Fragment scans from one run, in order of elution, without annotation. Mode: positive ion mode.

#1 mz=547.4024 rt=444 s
329.199 999
311.188 817
312.190 254
293.177 226
547.403 192
330.201 181
331.206 56
294.176 54
313.194 45
295.216 42
311.241 36
476.220 34
449.193 31

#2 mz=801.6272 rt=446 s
329.199 999
311.189 981
547.402 681
548.404 295
293.178 241
330.202 176
312.190 158
549.403 76
547.289 45
315.189 44
294.183 41
551.389 38
313.187 34
331.199 33

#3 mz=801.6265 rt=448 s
329.201 999
311.189 903
547.399 670
548.404 284
312.190 250
293.177 235
330.200 177
273.146 110
347.214 98
455.296 94
549.417 94
402.302 92
412.279 87
547.635 78

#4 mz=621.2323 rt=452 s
536.238 999
491.208 845
367.192 400
477.227 357
492.209 342
563.228 286
621.228 284
537.243 279
561.257 215
474.240 187
502.236 162
478.234 157
551.256 147
489.192 134

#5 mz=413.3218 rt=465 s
413.321 999
337.200 128
336.157 76
114.044 70
411.316 54

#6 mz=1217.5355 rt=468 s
609.268 999
610.274 319
611.273 125
591.266 58
625.270 49
591.255 47
401.331 46
592.317 46
609.510 42
609.800 42

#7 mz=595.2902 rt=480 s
595.288 999
553.244 724
554.243 402
592.261 311
526.253 169
465.189 163
453.231 121
452.219 97
551.250 97
533.249 93
592.511 89
509.263 85
593.270 85
462.228 82

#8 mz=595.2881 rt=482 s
593.276 999
533.251 290
460.221 214
595.288 209
534.257 141
553.242 117
554.247 98
447.216 89
592.264 76
505.217 74
565.275 71
593.369 68
429.682 60
424.188 59

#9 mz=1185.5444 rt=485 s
593.275 999
594.278 384
595.283 102

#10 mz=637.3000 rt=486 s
551.263 999
637.304 818
552.266 684
553.268 162
503.246 151
559.235 137
531.245 135
549.257 135
536.243 122
516.245 120
478.245 115
532.244 113
523.231 104
485.227 95

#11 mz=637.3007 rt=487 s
551.263 999
637.302 792
552.267 355
553.273 111
522.224 109
531.239 98
478.232 88
476.225 82
449.230 79
533.256 76
534.251 71
559.231 69
550.260 68
504.216 67

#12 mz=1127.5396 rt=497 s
535.270 999
593.275 647
536.271 494
594.278 314
537.270 105
533.254 51
534.260 43
595.279 42
538.277 33
536.218 30

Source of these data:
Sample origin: Alcyonacea (coral)
MS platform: maXis 4G
Study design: Extracts of coral samples and some cyanobacterial collections were profiled by LC-MS/MS for a GNPS molecular networking survey.
Preparation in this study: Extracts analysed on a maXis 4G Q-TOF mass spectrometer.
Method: maXis 4G, LC-MS/MS
Material: coral extract
Dataset: SIO coral
MassIVE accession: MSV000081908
